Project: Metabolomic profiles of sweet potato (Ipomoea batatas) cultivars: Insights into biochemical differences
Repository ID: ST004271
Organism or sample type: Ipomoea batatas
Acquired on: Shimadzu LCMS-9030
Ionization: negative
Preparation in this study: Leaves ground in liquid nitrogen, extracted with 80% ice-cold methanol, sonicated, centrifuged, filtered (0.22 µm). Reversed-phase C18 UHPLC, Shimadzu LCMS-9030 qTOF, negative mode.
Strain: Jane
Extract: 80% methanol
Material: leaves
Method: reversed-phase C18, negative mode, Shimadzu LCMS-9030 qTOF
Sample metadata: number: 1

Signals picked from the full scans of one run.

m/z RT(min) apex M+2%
191.2626 0.66 1.6e3 -
191.3686 0.66 1.3e3 -
795.0796 0.66 1.0e3 -
435.1261 0.66 3.2e3 -
134.0172 0.66 2.1e3 -
259.0227 0.66 1.6e3 -
223.0457 0.66 1.3e3 -
191.3993 0.66 1.1e3 -
357.0000 0.66 1.1e3 -
273.0383 0.67 1.7e3 -
191.3117 0.67 1.1e3 -
289.0317 0.67 2.5e3 -
377.0494 0.67 2.3e3 -
241.0120 0.67 1.4e3 -
391.0688 0.67 1.4e3 -
129.0189 0.68 3.4e3 -
452.9670 0.68 2.8e3 -
415.0055 0.68 2.4e3 -
110.9848 0.68 2.2e3 -
332.0674 0.68 1.5e3 -
191.2395 0.68 1.1e3 -
320.9460 0.68 1.0e3 -
191.8954 0.68 9.7e2 -
219.0145 0.68 2.4e3 -
275.0215 0.68 2.1e3 -
682.9480 0.68 1.8e3 -
142.9981 0.68 1.3e3 -
588.8898 0.68 1.1e3 -
632.8411 0.68 1.0e3 -
707.0197 0.68 1.8e3 -
304.9916 0.69 1.1e3 -
364.9003 0.69 2.4e3 -
550.9315 0.69 1.8e3 -
818.8735 0.69 1.1e3 -
780.9133 0.69 1.0e3 -
145.0137 0.70 2.7e3 -
498.9170 0.70 1.2e3 -
405.0525 0.70 1.1e3 -
101.0239 0.70 1.3e3 -
400.9538 0.70 1.4e3 -
496.9151 0.71 2.6e3 -
644.9889 0.71 1.8e3 -
611.1456 0.71 1.3e3 -
374.9974 0.71 1.0e3 -
534.9490 0.72 1.2e3 -
780.9177 0.72 9.4e2 -
547.0386 0.72 2.5e3 -
672.9618 0.72 1.4e3 -
786.9149 0.72 1.1e3 -
688.9435 0.72 2.7e3 -
594.8851 0.72 2.7e3 -
433.0031 0.72 2.2e3 -
692.8572 0.72 1.4e3 -
726.8976 0.72 1.2e3 -
436.9669 0.72 1.1e3 -
730.8129 0.72 1.0e3 -
596.8837 0.72 9.8e2 -
134.0468 0.73 2.0e3 -
650.9871 0.73 2.3e3 -
824.8695 0.73 1.5e3 -
480.9372 0.73 1.2e3 -
710.9221 0.73 9.9e2 -
191.3115 0.73 1.1e3 -
347.0173 0.73 9.6e2 -
442.9783 0.74 2.7e3 -
473.9148 0.74 2.1e3 -
540.9484 0.74 1.9e3 -
578.9055 0.74 1.5e3 -
629.0073 0.74 1.2e3 -
435.9588 0.74 3.1e3 -
502.9884 0.74 9.7e2 -
405.0251 0.75 3.8e3 -
112.0117 0.75 1.8e3 -
534.9495 0.75 1.1e3 -
462.8726 0.75 1.7e3 -
289.0685 0.75 1.1e3 -
682.9528 0.76 1.5e3 -
191.4524 0.76 1.3e3 -
429.9614 0.76 9.9e2 -
319.0539 0.77 1.2e3 -
117.0189 0.78 2.5e3 -
205.0352 0.78 2.9e3 -
289.0312 0.78 1.9e3 -
563.1474 0.78 1.5e3 -
191.1173 0.78 1.3e3 -
586.0483 0.79 1.4e3 -
399.0320 0.79 1.3e3 -
221.0301 0.79 1.7e3 -
288.9876 0.80 1.4e3 -
413.0940 0.80 1.3e3 -
347.0219 0.80 1.0e3 -
459.1361 0.80 2.4e3 -
282.0844 0.80 1.2e3 -
638.1354 0.80 1.0e3 -
513.1162 0.81 2.8e3 -
441.0775 0.81 1.6e3 -
175.0244 0.81 1.1e3 -
191.1511 0.81 1.0e3 -
310.9693 0.81 1.3e3 -
337.0446 0.82 3.1e3 -
565.0485 0.82 1.9e3 -
347.0283 0.82 1.7e3 -
489.1468 0.82 1.2e3 -
360.0721 0.83 1.8e3 -
380.0558 0.83 1.2e3 -
436.9967 0.83 1.1e3 -
555.1157 0.84 1.2e3 -
431.1044 0.84 1.7e3 -
405.0643 0.85 1.4e3 -
191.1465 0.86 9.6e2 -
467.0505 0.86 1.8e3 -
342.1126 0.86 1.4e3 -
415.1463 0.86 1.4e3 -
435.9957 0.86 1.1e3 -
545.1247 0.87 1.1e3 -
462.1554 0.88 1.1e3 -
376.0670 0.88 1.2e3 -
389.1191 0.88 1.2e3 -
191.1210 0.89 1.1e3 -
471.0768 0.89 1.5e3 -
133.0504 0.90 1.7e3 -
475.1677 0.90 1.3e3 -
347.0207 0.91 1.0e3 -
423.0573 0.91 1.2e3 -
389.0496 0.91 1.0e3 -
379.1066 0.92 9.6e2 -
457.0678 0.92 1.1e3 -
347.0985 0.93 1.4e3 -
355.1250 0.93 1.7e3 -
341.0293 0.93 9.4e2 -
359.0988 0.93 3.3e3 -
289.9367 0.93 1.3e3 -
301.0929 0.94 1.1e3 -
585.1686 0.94 1.1e3 -
309.1190 0.94 2.0e3 -
372.1025 0.95 1.1e3 -
191.1430 0.95 1.0e3 -
243.0515 0.97 3.8e3 -
332.0705 0.97 1.2e3 -
127.0032 0.99 1.8e3 -
285.0253 0.99 1.2e3 -
339.0935 1.00 1.0e3 -
379.0522 1.01 2.4e3 -
397.0629 1.02 3.5e3 -
411.0786 1.02 2.6e3 -
341.0351 1.02 1.1e3 -
423.0571 1.04 1.7e3 -
430.0925 1.06 2.0e3 -
282.0105 1.06 1.2e3 -
566.1242 1.08 2.3e3 -
259.0436 1.09 1.0e3 -
396.0328 1.10 9.4e2 -
300.0208 1.10 1.2e3 -
164.0718 1.10 2.5e3 -
232.0589 1.10 1.1e3 -
274.9996 1.11 1.8e3 -
455.1017 1.11 1.2e3 -
219.0145 1.12 1.7e3 -
254.9916 1.13 1.5e3 -
371.0963 1.13 1.3e3 -
315.0726 1.16 2.6e3 -
385.0992 1.16 1.4e3 -
147.0659 1.17 1.1e3 -
131.0346 1.17 2.7e3 -
261.0074 1.19 1.9e3 -
201.1242 1.20 1.1e3 -
341.0877 1.22 3.2e3 -
417.1999 1.22 1.2e3 -
389.1116 1.23 1.8e3 -
311.1351 1.23 2.5e3 -
299.0976 1.23 1.1e3 -
431.1198 1.25 9.6e2 -
503.1412 1.26 2.3e3 -
301.0566 1.27 3.6e3 -
420.1451 1.28 2.1e3 -
353.1972 1.29 1.6e3 -
370.0856 1.29 1.0e3 -
218.1033 1.31 3.7e3 -
353.2213 1.32 3.7e3 -
489.0132 1.32 1.1e3 -
495.9943 1.33 1.2e3 -
353.6564 1.33 1.4e3 -
353.6976 1.33 1.2e3 -
598.0273 1.33 9.7e2 -
453.0582 1.34 9.6e2 -
567.0975 1.34 1.1e3 -
353.4156 1.34 1.1e3 -
353.3667 1.34 1.6e3 -
767.1209 1.34 1.3e3 -
353.6784 1.34 1.1e3 -
353.8292 1.35 1.1e3 -
473.0402 1.36 3.8e3 -
353.4429 1.37 1.4e3 -
421.0719 1.38 2.8e3 -
437.0415 1.38 2.1e3 -
353.9200 1.38 9.9e2 -
353.9496 1.39 1.7e3 -
465.0703 1.39 1.3e3 -
442.9841 1.39 1.0e3 -
353.0114 1.40 1.6e3 -
